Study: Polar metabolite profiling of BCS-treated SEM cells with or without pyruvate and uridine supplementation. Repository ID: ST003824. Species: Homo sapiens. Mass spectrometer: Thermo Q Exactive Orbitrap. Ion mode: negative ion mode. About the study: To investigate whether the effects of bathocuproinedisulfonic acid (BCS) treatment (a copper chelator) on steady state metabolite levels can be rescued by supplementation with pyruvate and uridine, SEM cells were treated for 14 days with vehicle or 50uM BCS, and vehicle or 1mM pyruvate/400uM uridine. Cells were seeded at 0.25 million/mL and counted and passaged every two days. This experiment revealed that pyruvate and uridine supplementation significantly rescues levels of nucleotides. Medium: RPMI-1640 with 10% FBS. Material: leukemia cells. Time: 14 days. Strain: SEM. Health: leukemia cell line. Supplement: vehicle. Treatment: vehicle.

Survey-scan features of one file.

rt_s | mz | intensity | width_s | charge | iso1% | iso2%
704 | 427.053 | 3.5e5 | 9 | 1 | 15 | -
704 | 100.988 | 2.5e5 | 11 | - | - | -
704 | 393.048 | 2.2e5 | 11 | 1 | 17 | -
704 | 409.099 | 1.4e5 | 10 | - | - | -
704 | 391.982 | 1.1e5 | 20 | - | - | -
704 | 93.001 | 8.0e4 | 40 | - | - | -
705 | 441.050 | 1.6e5 | 9 | 1 | 15 | -
705 | 277.017 | 1.0e5 | 12 | - | - | -
705 | 259.007 | 6.1e4 | 10 | - | - | -
707 | 307.011 | 5.2e5 | 9 | 1 | 10 | -
707 | 321.008 | 2.4e5 | 11 | 1 | 10 | -
707 | 306.015 | 1.6e5 | 6 | - | - | -
707 | 175.032 | 9.3e4 | 14 | - | - | -
707 | 322.971 | 6.4e4 | 9 | - | - | -
707 | 234.158 | 6.2e4 | 29 | - | - | -
708 | 432.985 | 8.7e4 | 9 | - | - | -
708 | 209.976 | 1.8e5 | 12 | - | - | -
708 | 617.956 | 7.1e4 | 8 | 1 | 28 | 16
709 | 312.943 | 8.2e4 | 10 | - | - | -
710 | 220.939 | 1.1e6 | 9 | 1 | 4 | 4
710 | 148.955 | 3.2e5 | 9 | - | - | -
710 | 200.965 | 2.9e5 | 12 | - | - | -
710 | 298.917 | 2.4e5 | 8 | 1 | 9 | -
710 | 281.015 | 1.9e5 | 20 | - | - | -
710 | 611.147 | 1.8e5 | 13 | 1 | 27 | -
710 | 198.061 | 1.2e5 | 9 | - | - | -
710 | 128.968 | 1.1e5 | 11 | - | - | -
710 | 88.985 | 1.0e5 | 5 | - | - | -
710 | 132.995 | 9.7e4 | 9 | - | - | -
710 | 153.990 | 8.4e4 | 11 | - | - | -
710 | 215.056 | 7.1e4 | 12 | - | - | -
710 | 614.151 | 7.1e4 | 9 | - | - | -
710 | 340.982 | 6.1e4 | 9 | - | - | -
711 | 290.947 | 2.3e5 | 8 | 1 | 14 | 16
711 | 288.949 | 1.3e6 | 10 | - | - | -
711 | 210.972 | 8.2e5 | 12 | - | - | -
711 | 287.953 | 2.7e5 | 11 | - | - | -
711 | 270.939 | 2.6e5 | 11 | - | - | -
711 | 116.983 | 2.6e5 | 18 | - | - | -
711 | 110.970 | 2.5e5 | 12 | - | - | -
711 | 366.927 | 2.2e5 | 11 | 1 | 18 | 10
711 | 273.006 | 1.9e5 | 10 | - | - | -
711 | 348.917 | 8.8e4 | 9 | 1 | 7 | -
711 | 166.975 | 8.6e4 | 11 | - | - | -
711 | 278.998 | 8.2e4 | 15 | - | - | -
711 | 133.087 | 6.9e4 | 63 | - | - | -
711 | 365.931 | 6.6e4 | 7 | - | - | -
713 | 265.020 | 4.4e5 | 20 | - | - | -
713 | 588.076 | 1.6e5 | 9 | 1 | 22 | -
713 | 289.949 | 1.3e5 | 10 | - | - | -
713 | 617.155 | 1.2e5 | 9 | 1 | 38 | -
714 | 213.186 | 9.5e4 | 66 | - | - | -
714 | 113.061 | 6.8e4 | 41 | - | - | -
714 | 145.123 | 6.1e4 | 55 | - | - | -
714 | 124.994 | 5.9e4 | 31 | - | - | -
715 | 452.082 | 8.7e4 | 10 | - | - | -
716 | 138.970 | 1.1e5 | 5 | - | - | -
716 | 208.937 | 6.2e4 | 6 | - | - | -
717 | 106.996 | 7.7e5 | 58 | - | - | -
717 | 197.978 | 3.2e5 | 32 | - | - | -
717 | 198.986 | 2.5e5 | 45 | - | - | -
717 | 204.999 | 2.4e5 | 18 | - | - | -
717 | 197.974 | 1.4e5 | 8 | - | - | -
717 | 261.073 | 1.0e5 | 9 | - | - | -
719 | 123.999 | 1.4e6 | 6 | - | - | -
719 | 391.032 | 1.1e6 | 13 | 1 | 11 | -
719 | 115.076 | 7.0e5 | 35 | - | - | -
719 | 390.036 | 3.2e5 | 11 | - | - | -
719 | 272.041 | 1.3e5 | 9 | 1 | 18 | -
719 | 118.942 | 1.2e5 | 14 | - | - | -
719 | 153.990 | 9.0e4 | 6 | - | - | -
719 | 154.003 | 7.8e4 | 29 | - | - | -
720 | 408.046 | 5.0e5 | 12 | - | - | -
720 | 121.029 | 6.9e5 | 12 | - | - | -
720 | 123.009 | 5.8e5 | 6 | - | - | -
720 | 138.971 | 3.4e5 | 8 | - | - | -
720 | 112.988 | 2.9e5 | 17 | - | - | -
720 | 216.909 | 2.8e5 | 8 | - | - | -
720 | 98.956 | 7.0e4 | 11 | - | - | -
720 | 247.057 | 6.0e4 | 11 | - | - | -
722 | 272.992 | 1.3e5 | 8 | - | - | -
722 | 602.902 | 9.5e4 | 9 | 1 | 26 | -
722 | 194.928 | 3.7e5 | 8 | - | - | -
722 | 137.036 | 1.0e5 | 41 | - | - | -
722 | 492.932 | 7.9e4 | 8 | - | - | -
722 | 174.937 | 6.9e4 | 8 | - | - | -
722 | 252.915 | 6.1e4 | 7 | - | - | -
722 | 317.936 | 6.1e4 | 12 | - | - | -
722 | 211.134 | 6.0e4 | 11 | - | - | -
723 | 463.004 | 2.2e5 | 6 | 1 | 9 | -
723 | 602.909 | 1.2e5 | 6 | - | - | -
723 | 504.929 | 8.2e5 | 15 | 1 | 24 | -
723 | 186.004 | 5.5e5 | 15 | 1 | 8 | -
723 | 142.014 | 2.6e5 | 15 | - | - | -
725 | 125.024 | 8.5e5 | 9 | - | - | -
725 | 365.036 | 5.4e5 | 13 | - | - | -
725 | 293.051 | 9.4e4 | 14 | - | - | -
725 | 526.911 | 7.4e4 | 12 | - | - | -
725 | 392.903 | 6.6e4 | 13 | - | - | -
726 | 397.966 | 1.3e5 | 11 | - | - | -
726 | 252.462 | 7.9e4 | 13 | - | - | -
727 | 123.009 | 8.8e5 | 9 | 1 | 8 | -
727 | 121.029 | 7.2e5 | 35 | - | - | -
727 | 402.995 | 1.9e5 | 15 | 1 | 17 | -
727 | 199.007 | 1.6e5 | 20 | - | - | -
727 | 506.928 | 1.4e5 | 13 | - | - | -
727 | 78.959 | 6.2e4 | 6 | - | - | -
727 | 252.960 | 6.2e4 | 8 | - | - | -
728 | 106.996 | 8.3e5 | 11 | - | - | -
728 | 251.961 | 3.5e5 | 12 | - | - | -
728 | 108.004 | 3.3e5 | 40 | - | - | -
728 | 217.018 | 1.9e5 | 15 | - | - | -
728 | 319.989 | 1.2e5 | 12 | - | - | -
728 | 125.020 | 1.1e5 | 14 | - | - | -
728 | 437.924 | 1.1e5 | 15 | - | - | -
728 | 99.045 | 7.3e4 | 11 | - | - | -
728 | 366.040 | 7.1e4 | 14 | - | - | -
729 | 415.955 | 2.8e5 | 14 | - | - | -
729 | 442.017 | 2.5e5 | 14 | - | - | -
730 | 129.019 | 1.3e6 | 8 | - | - | -
730 | 143.108 | 9.7e5 | 24 | - | - | -
730 | 351.057 | 2.1e5 | 10 | 1 | 21 | -
730 | 290.967 | 1.5e5 | 10 | - | - | -
730 | 156.019 | 7.9e4 | 11 | - | - | -
730 | 126.028 | 7.2e4 | 9 | - | - | -
730 | 362.041 | 6.8e4 | 15 | - | - | -
730 | 135.045 | 6.8e4 | 23 | - | - | -
731 | 294.993 | 2.5e5 | 13 | 1 | 11 | -
731 | 414.971 | 1.1e5 | 23 | - | - | -
731 | 207.015 | 3.4e5 | 14 | - | - | -
731 | 363.038 | 3.0e5 | 14 | - | - | -
731 | 163.025 | 2.5e5 | 14 | - | - | -
731 | 154.003 | 1.1e5 | 9 | - | - | -
731 | 146.025 | 9.6e4 | 140 | - | - | -
731 | 375.038 | 8.7e4 | 8 | 1 | 26 | -
731 | 200.174 | 7.0e4 | 71 | - | - | -
733 | 87.009 | 4.3e5 | 8 | - | - | -
733 | 372.971 | 3.8e5 | 11 | 1 | 14 | 7
733 | 212.989 | 1.8e5 | 12 | - | - | -
733 | 371.974 | 8.9e4 | 12 | - | - | -
733 | 474.897 | 8.2e4 | 5 | - | - | -
733 | 450.948 | 7.7e4 | 6 | - | - | -
733 | 198.954 | 7.1e4 | 11 | - | - | -
733 | 310.988 | 6.0e4 | 9 | - | - | -
734 | 139.023 | 1.2e5 | 37 | - | - | -
734 | 191.010 | 8.9e4 | 6 | - | - | -
734 | 161.036 | 7.6e4 | 115 | - | - | -
734 | 241.145 | 6.0e4 | 6 | - | - | -
736 | 115.040 | 3.2e5 | 505 | - | - | -
736 | 286.919 | 2.1e5 | 175 | - | - | -
736 | 205.160 | 1.7e5 | 128 | - | - | -
736 | 112.999 | 8.3e4 | 8 | - | - | -
736 | 269.212 | 7.7e4 | 15 | - | - | -
736 | 466.988 | 6.4e4 | 8 | - | - | -
736 | 476.895 | 6.2e4 | 5 | - | - | -
737 | 338.989 | 2.9e5 | 17 | 1 | 13 | -
737 | 604.070 | 1.3e5 | 12 | - | - | -
737 | 261.149 | 1.1e5 | 21 | - | - | -
737 | 317.946 | 9.5e4 | 5 | - | - | -
737 | 237.871 | 8.0e4 | 5 | - | - | -
737 | 400.976 | 6.7e4 | 12 | - | - | -
737 | 166.040 | 6.4e4 | 6 | - | - | -
739 | 87.009 | 3.6e5 | 11 | - | - | -
739 | 171.103 | 3.0e5 | 506 | - | - | -
739 | 197.907 | 2.3e5 | 9 | - | - | -
739 | 241.217 | 1.4e5 | 11 | - | - | -
739 | 411.996 | 1.2e5 | 7 | - | - | -
739 | 333.046 | 1.1e5 | 26 | - | - | -
739 | 92.022 | 9.8e4 | 12 | - | - | -
739 | 250.144 | 9.3e4 | 8 | - | - | -
739 | 263.475 | 8.9e4 | 5 | - | - | -
739 | 440.945 | 8.2e4 | 20 | - | - | -
739 | 291.160 | 7.7e4 | 6 | - | - | -
739 | 252.961 | 6.9e4 | 6 | - | - | -
739 | 278.999 | 6.1e4 | 5 | - | - | -
740 | 540.854 | 6.8e4 | 14 | 1 | 24 | -
740 | 110.991 | 1.3e6 | 15 | - | - | -
740 | 197.912 | 1.2e6 | 14 | - | - | -
740 | 168.984 | 6.4e5 | 17 | - | - | -
740 | 139.994 | 4.1e5 | 15 | - | - | -
740 | 153.945 | 2.5e5 | 5 | - | - | -
740 | 197.967 | 2.4e5 | 6 | - | - | -
740 | 98.490 | 1.9e5 | 14 | - | - | -
740 | 96.004 | 1.8e5 | 17 | - | - | -
740 | 201.986 | 1.7e5 | 17 | - | - | -
740 | 275.964 | 1.6e5 | 8 | - | - | -
740 | 277.056 | 1.3e5 | 9 | - | - | -
740 | 199.008 | 1.1e5 | 6 | - | - | -
740 | 251.971 | 7.0e4 | 3 | - | - | -
740 | 344.978 | 6.6e4 | 5 | - | - | -
742 | 136.994 | 7.9e5 | 17 | - | - | -
742 | 138.986 | 5.6e5 | 15 | - | - | -
742 | 135.986 | 4.9e5 | 18 | - | - | -
742 | 458.902 | 3.0e5 | 20 | - | - | -
742 | 125.007 | 1.8e5 | 14 | - | - | -
742 | 639.941 | 1.4e5 | 11 | 1 | 17 | 14
742 | 116.035 | 1.2e5 | 8 | - | - | -
742 | 538.854 | 1.1e5 | 8 | - | - | -
742 | 410.960 | 9.6e4 | 5 | - | - | -
742 | 287.922 | 7.4e4 | 6 | - | - | -
